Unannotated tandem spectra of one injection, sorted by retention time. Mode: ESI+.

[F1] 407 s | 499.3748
499.376	100
497.362	44
482.394	3
481.384	3
497.707	3
158.959	2
429.908	2
198.140	2
496.824	2
242.104	2
129.074	2
98.988	2
347.152	2
167.087	2
225.925	2
226.961	2
380.170	2
382.171	2

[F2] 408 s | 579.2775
309.116	100
313.119	39
315.132	33
327.131	30
310.124	22
328.130	19
311.136	18
577.259	15
579.271	11
565.256	10
283.169	10
223.071	10
303.082	10
308.111	10
415.161	10
273.126	9
314.124	9
350.162	9

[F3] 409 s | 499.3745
499.375	100
497.358	54
158.961	9
482.366	6
292.123	6
209.092	5
140.140	5
228.905	5
104.106	5
242.150	5
307.104	5
363.234	5
278.878	4
459.274	4
314.178	4
261.223	4
194.928	4
419.221	4

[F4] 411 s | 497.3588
495.344	100
497.359	67
495.402	11
221.030	10
132.093	10
289.929	10
349.223	10
226.110	9
199.104	9
361.172	8
271.112	8
473.230	8
90.976	7
409.224	7
230.282	7
236.065	7
314.922	7
239.032	7

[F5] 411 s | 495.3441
495.345	100
191.176	5
279.147	5
185.010	5
401.160	5
288.923	5
488.961	5
156.101	4
315.141	4
163.143	4
194.939	4
225.132	4
220.932	4
341.199	4
493.283	4
437.237	4
436.181	4
262.150	4

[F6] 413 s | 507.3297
507.327	100
168.080	21
379.308	16
104.107	14
135.111	12
289.140	12
197.143	11
349.765	11
92.057	10
320.790	10
370.241	9
457.091	9
390.862	9
293.150	9
124.998	9
220.938	9
316.142	8
343.234	8

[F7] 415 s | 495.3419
495.342	100
220.942	13
122.986	12
323.266	12
393.192	11
361.168	11
317.282	10
381.251	10
395.211	10
305.187	10
295.163	9
188.920	9
233.075	9
369.243	9
478.352	9
300.912	8
419.351	8
177.957	7

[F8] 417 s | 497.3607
497.360	100
495.330	38
455.310	23
438.308	15
495.400	13
494.404	13
494.373	13
109.109	12
158.956	12
342.027	12
421.196	12
438.258	11
278.898	11
226.940	11
240.907	11
337.109	10
282.897	9
455.214	9

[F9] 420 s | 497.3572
497.356	100
495.336	22
317.106	14
231.129	13
456.312	12
158.958	11
494.409	11
369.251	11
454.233	10
494.385	10
225.010	10
361.275	10
384.195	9
121.102	9
233.082	9
274.917	9
402.884	8
265.872	8

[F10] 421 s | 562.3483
562.348	100
397.192	11
421.318	11
377.198	10
261.065	9
335.186	9
361.120	9
405.000	9
275.122	9
288.893	9
309.893	8
560.396	8
205.040	8
357.145	8
378.893	8
297.238	8
115.077	8
317.907	8

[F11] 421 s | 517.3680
517.372	100
315.124	18
514.421	17
237.151	12
371.262	12
501.331	11
184.080	11
381.139	11
253.199	11
236.145	10
392.289	10
473.737	10
323.227	10
362.930	10
514.341	10
377.210	10
455.315	10
456.458	10

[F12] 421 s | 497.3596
497.358	100
495.343	96
495.821	12
238.955	10
226.955	9
494.313	9
349.201	9
377.264	9
158.957	8
494.784	8
184.077	8
194.934	8
339.129	7
384.043	7
495.267	7
292.916	7
398.188	6
394.859	6

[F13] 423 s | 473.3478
473.345	100
187.150	21
183.124	15
181.117	14
285.217	13
133.102	12
158.966	12
213.161	12
215.141	12
165.130	12
279.177	12
191.140	11
291.168	11
335.085	11
199.147	10
108.088	10
149.132	10
205.157	10

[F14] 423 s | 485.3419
229.155	100
179.143	94
465.101	76
104.108	75
349.120	71
438.842	67
222.902	65
402.797	64
243.940	63
321.024	63
423.179	61
422.811	58
169.037	57
195.137	56
243.915	56
373.182	54
445.248	54
482.800	54

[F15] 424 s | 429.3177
429.321	100
158.961	26
159.114	18
296.161	17
346.888	16
105.074	16
182.902	14
223.029	12
287.124	12
183.110	12
226.949	12
171.114	12
401.221	12
217.195	11
271.139	11
214.881	10
249.171	10
427.185	9

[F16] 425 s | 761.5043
495.345	100
496.350	27
497.353	13
288.914	12
421.899	8
759.335	7
271.926	6
733.037	6
441.243	6
496.593	5
191.083	5
217.107	5
498.364	5
482.896	5
496.114	5
323.224	5
495.409	5
557.822	5

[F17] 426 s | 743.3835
743.385	100
317.152	11
273.102	11
683.377	10
226.949	9
354.866	8
362.923	8
200.953	8
537.858	8
706.788	8
406.953	8
628.823	8
741.478	8
270.317	7
288.917	7
336.189	7
548.815	7
496.353	7

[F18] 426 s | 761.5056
496.349	100
495.348	88
423.195	20
308.909	16
158.961	15
525.076	15
161.134	13
429.215	12
564.867	12
336.921	11
312.150	11
551.135	11
379.906	11
440.992	11
464.882	11
486.870	10
548.839	10
331.227	10

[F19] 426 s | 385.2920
385.291	100
317.149	19
354.214	15
324.323	13
288.147	13
157.102	12
315.192	12
347.092	12
109.032	12
367.338	12
383.272	11
339.254	10
136.922	10
381.719	6

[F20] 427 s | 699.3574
699.365	100
662.410	7
696.522	7
421.229	5
522.303	5
445.223	5
636.487	5
419.307	5
288.908	4
429.182	4
371.247	4
568.411	4
457.272	4
163.146	4
282.931	4
318.941	4
294.164	4
365.133	4

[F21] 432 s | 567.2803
567.283	100
226.953	3
158.961	3
275.066	3
239.085	3
184.072	2
200.954	2
150.061	2
467.332	2
147.080	2
317.805	2
343.870	2
194.051	2
508.406	2
260.193	2
433.190	2
346.892	2
508.007	2

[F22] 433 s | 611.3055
611.310	100
268.100	15
263.121	13
424.942	13
405.185	12
241.095	12
590.137	12
565.113	12
285.111	11
287.107	11
318.238	11
465.316	11
324.890	11
122.072	10
220.939	10
407.239	10
609.368	10
375.284	10

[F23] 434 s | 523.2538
523.255	100
520.784	4
481.320	4
482.332	4
125.016	4
210.074	3
104.020	3
104.110	3
251.063	3
294.253	3
318.888	3
413.269	3
291.192	3
367.887	3
474.973	3
483.346	3
154.999	3
448.096	2

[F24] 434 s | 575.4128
575.415	100
235.916	12
306.111	11
391.226	10
307.906	9
257.106	9
538.948	8
281.169	7
463.270	7
234.110	7
396.249	7
401.161	7
379.390	7
200.959	7
319.143	6
508.082	6
307.229	6
347.218	6

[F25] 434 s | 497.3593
497.359	100
495.339	68
435.285	44
226.950	19
431.134	19
455.320	18
145.098	17
262.911	17
352.257	16
288.018	16
297.234	15
358.659	14
455.358	14
158.963	13
435.318	13
289.137	12
220.918	12
147.046	11

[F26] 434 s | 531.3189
495.345	100
531.323	26
496.352	26
497.346	14
496.143	5
251.192	4
262.931	4
496.428	4
504.773	4
189.047	4
500.053	4
305.233	4
446.357	4
515.368	4
183.091	4
410.171	4
485.273	4
398.268	4

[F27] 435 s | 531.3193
495.343	100
496.347	49
531.321	22
497.343	18
391.300	7
249.170	7
151.109	7
365.048	7
104.107	6
194.931	6
425.109	6
133.985	6
267.943	6
324.899	6
390.344	5
326.890	5
529.279	5
262.917	5

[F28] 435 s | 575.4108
575.411	100
128.954	12
485.194	10
220.931	10
303.240	10
237.168	9
403.140	9
311.253	9
401.146	9
382.177	8
399.186	8
236.932	8
306.110	8
393.342	8
402.153	8
242.924	8
464.899	8
531.374	8

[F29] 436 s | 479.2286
479.228	100
416.195	8
473.829	8
476.196	7
235.131	7
148.122	7
477.359	7
175.153	7
104.112	7
194.923	6
281.166	6
330.784	6
433.198	6
149.092	6
389.326	6
240.928	6
299.124	6
328.952	5

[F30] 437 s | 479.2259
479.232	100
456.132	9
347.097	8
362.151	8
122.096	7
345.230	7
461.256	7
198.959	7
393.036	7
441.327	7
107.091	6
281.210	6
446.867	6
153.078	6
197.997	6
371.071	6
347.260	6
291.179	5

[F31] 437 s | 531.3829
531.389	100
495.346	27
496.347	22
191.072	15
262.922	11
236.168	10
349.198	10
497.349	10
200.949	9
135.112	9
333.168	9
297.159	9
372.203	9
377.083	9
411.274	8
259.907	8
319.162	8
328.870	8

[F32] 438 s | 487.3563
487.362	100
219.103	14
421.290	12
484.778	12
123.079	10
367.216	10
251.070	9
485.360	9
469.257	8
132.981	8
164.925	8
184.905	8
352.912	7
356.845	7
399.222	7
485.155	7
230.930	7
284.933	7

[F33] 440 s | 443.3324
443.333	100
163.074	18
236.925	15
386.152	15
181.087	14
171.118	13
129.957	13
220.936	13
257.074	12
183.098	12
441.280	12
237.072	11
203.143	11
441.222	11
440.531	11
276.116	11
281.169	10
232.923	10

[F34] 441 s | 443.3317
443.335	100
109.073	13
124.942	13
159.119	13
247.152	12
133.090	12
315.194	11
422.307	11
317.130	10
425.343	10
410.275	9
181.095	9
240.931	9
326.923	9
376.313	9
349.178	8
356.205	8
239.059	8

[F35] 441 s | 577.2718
575.412	100
495.346	33
496.345	18
497.332	15
226.945	14
311.137	13
177.047	12
260.952	12
288.920	12
141.070	11
187.147	11
494.283	11
304.917	10
278.944	10
347.262	10
315.244	10
356.193	10
326.225	9

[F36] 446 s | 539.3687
539.375	100
320.881	15
395.476	14
483.383	14
335.117	14
479.376	13
247.951	13
241.194	12
479.429	12
200.954	12
495.293	11
484.387	10
413.297	10
479.323	10
471.224	10
375.156	10
505.251	10
432.101	9

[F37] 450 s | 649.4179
347.196	100
348.203	49
151.065	19
385.208	18
311.160	18
495.255	18
457.166	17
345.173	16
229.158	15
577.142	15
385.145	15
311.223	14
466.244	14
497.170	14
632.353	14
647.418	14
323.196	13
325.199	13

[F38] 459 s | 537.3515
537.356	100
477.332	7
231.135	5
262.924	5
145.103	4
474.734	4
477.431	4
535.310	4
213.163	4
235.165	3
509.235	3
212.945	3
200.954	3
378.324	3
403.276	3
300.937	3
195.101	2
185.075	2

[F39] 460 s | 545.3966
545.399	100
480.279	25
158.963	23
257.135	22
485.255	19
207.205	17
510.359	17
475.168	16
543.322	16
386.856	15
543.256	15
345.274	14
479.355	14
313.212	14
394.915	14
416.869	12
438.187	12
453.216	12

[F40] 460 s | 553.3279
553.331	100
221.167	14
315.121	12
199.068	11
201.157	11
551.253	11
487.287	11
326.866	10
364.293	10
476.249	9
493.285	9
315.174	9
278.908	9
457.339	8
519.881	8
184.878	7
378.336	7
248.955	7

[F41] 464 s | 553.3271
299.191	100
553.325	44
300.190	21
222.186	21
442.463	21
471.401	20
265.953	19
485.342	18
338.946	17
256.908	17
179.036	16
347.047	15
437.329	14
200.951	13
423.240	13
499.283	13
222.115	12
483.153	12

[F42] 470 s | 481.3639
481.365	100
123.132	12
347.191	9
184.081	8
290.893	8
162.938	8
301.127	8
405.261	8
124.940	7
253.142	7
365.658	7
464.243	7
124.048	7
351.213	6
413.148	6
313.255	6
246.990	6
463.262	5

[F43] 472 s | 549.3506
481.366	100
482.368	32
349.208	27
132.990	11
349.268	10
137.092	10
365.201	10
533.257	10
411.228	9
314.020	9
346.295	9
547.420	8
258.992	8
518.824	8
509.299	7
188.148	7
351.231	7
523.295	7

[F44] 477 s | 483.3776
483.381	100
481.365	38
466.371	32
349.211	24
169.078	22
425.490	19
252.057	17
222.940	16
295.151	16
191.181	16
158.966	15
266.141	15
350.228	15
422.801	15
353.341	14
463.367	14
481.216	13
481.274	12

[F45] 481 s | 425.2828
147.075	100
127.161	98
220.937	98
423.266	94
196.139	93
260.902	91
397.863	91
329.144	87
335.118	83
395.260	80
299.183	78
335.201	78
233.146	72
242.891	70
386.928	70
261.262	69
369.207	65
372.398	63

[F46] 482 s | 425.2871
425.284	100
220.945	29
363.211	14
221.934	13
423.220	13
348.108	11
337.204	11
155.006	11
350.895	10
215.094	10
292.912	8
386.097	5

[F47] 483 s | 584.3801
584.386	100
299.213	29
243.938	28
249.161	27
379.912	25
140.077	25
158.964	25
315.191	24
283.205	24
543.141	24
310.923	23
382.916	23
378.261	21
581.356	21
520.207	19
461.096	18
507.307	18
518.180	17

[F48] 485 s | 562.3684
562.368	100
288.916	49
498.107	20
502.392	18
205.156	17
356.895	16
273.951	16
559.515	16
542.909	16
323.095	15
411.200	14
132.989	14
361.892	14
559.312	14
107.966	14
216.937	13
341.321	13
292.143	13

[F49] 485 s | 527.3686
527.368	100
429.404	13
324.882	11
414.252	11
490.341	11
205.932	10
216.940	10
158.966	10
300.906	10
525.299	9
512.826	9
361.127	8
372.136	8
254.017	8
325.223	7
362.134	7
513.903	6
483.219	6

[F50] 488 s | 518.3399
518.341	100
313.209	11
481.367	10
452.767	9
339.302	9
293.202	7
243.931	7
449.212	7
226.955	7
382.263	7
158.964	7
507.930	6
381.217	6
516.555	6
404.860	6
421.269	6
445.344	5
249.121	5

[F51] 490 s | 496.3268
496.329	100
226.953	26
177.127	17
158.970	16
227.075	14
289.209	13
437.191	12
315.906	11
412.246	11
341.866	10
459.398	10
297.900	10
365.148	9
158.956	9
494.276	9
158.966	9
397.875	9
143.046	8

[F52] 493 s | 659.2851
659.288	100
479.870	8
369.233	7
351.914	7
464.149	7
262.908	7
392.854	7
226.955	6
347.237	6
357.189	6
265.201	6
304.914	6
657.357	6
129.991	5
460.230	5
359.225	5
657.408	5
657.461	5

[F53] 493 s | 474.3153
474.318	100
200.950	33
472.773	15
249.106	13
472.373	13
336.929	12
310.928	12
358.991	12
428.284	11
248.167	10
366.248	10
226.953	10
254.989	9
433.182	9
134.996	9
281.186	9
413.261	9
435.268	9

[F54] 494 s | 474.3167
474.318	100
200.952	73
471.347	36
472.257	23
341.196	22
456.238	20
201.949	20
336.927	20
150.090	19
226.952	19
268.866	17
347.255	17
363.167	17
404.904	17
262.108	16
409.132	16
429.268	16
221.176	15

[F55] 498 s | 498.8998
226.951	100
431.176	24
384.277	22
173.074	18
461.173	18
123.045	18
219.108	17
239.106	17
294.935	16
431.150	15
431.160	15
158.958	15
320.877	15
411.183	15
302.122	14
432.169	14
298.920	13
303.705	12

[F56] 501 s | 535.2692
535.268	100
533.263	14
425.816	10
226.956	10
339.126	9
384.278	9
262.916	9
163.110	9
448.226	8
515.276	8
533.394	8
118.092	8
516.243	8
447.215	8
472.396	8
194.948	8
253.139	7
220.931	7

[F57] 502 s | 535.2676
535.270	100
226.961	9
311.247	8
128.954	7
435.301	7
516.252	7
158.958	7
259.130	7
200.954	6
433.202	6
442.887	6
533.251	6
332.858	6
333.236	6
104.106	6
346.158	6
399.245	6
463.330	6

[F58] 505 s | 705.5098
705.511	100
158.961	32
226.952	21
327.215	17
294.926	16
262.927	15
328.228	14
406.917	14
362.935	14
437.875	14
415.233	13
227.945	13
702.445	13
607.375	12
499.199	12
643.202	12
259.922	10
377.249	10

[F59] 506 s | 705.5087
705.515	100
158.964	21
226.954	19
430.920	14
327.221	14
620.370	13
294.937	13
375.322	12
634.487	11
351.180	11
463.190	11
517.073	11
500.161	11
438.210	10
636.474	10
676.337	10
702.236	10
200.949	10

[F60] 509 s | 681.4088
244.945	100
509.314	94
408.931	83
140.039	78
362.316	75
528.318	74
382.099	72
326.222	71
488.879	68
468.291	67
255.974	65
591.834	65
619.876	65
226.952	64
158.961	62
304.917	62
411.199	62
256.965	59

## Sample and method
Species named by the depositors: Scleractinia
Mass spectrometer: maXis
Preparation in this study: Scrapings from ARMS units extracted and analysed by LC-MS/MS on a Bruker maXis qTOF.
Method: maXis qTOF LC-MS
Material: ARMS unit scrapings
Setting: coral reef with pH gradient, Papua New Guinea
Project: Papua New Guinea pH gradient ARMS
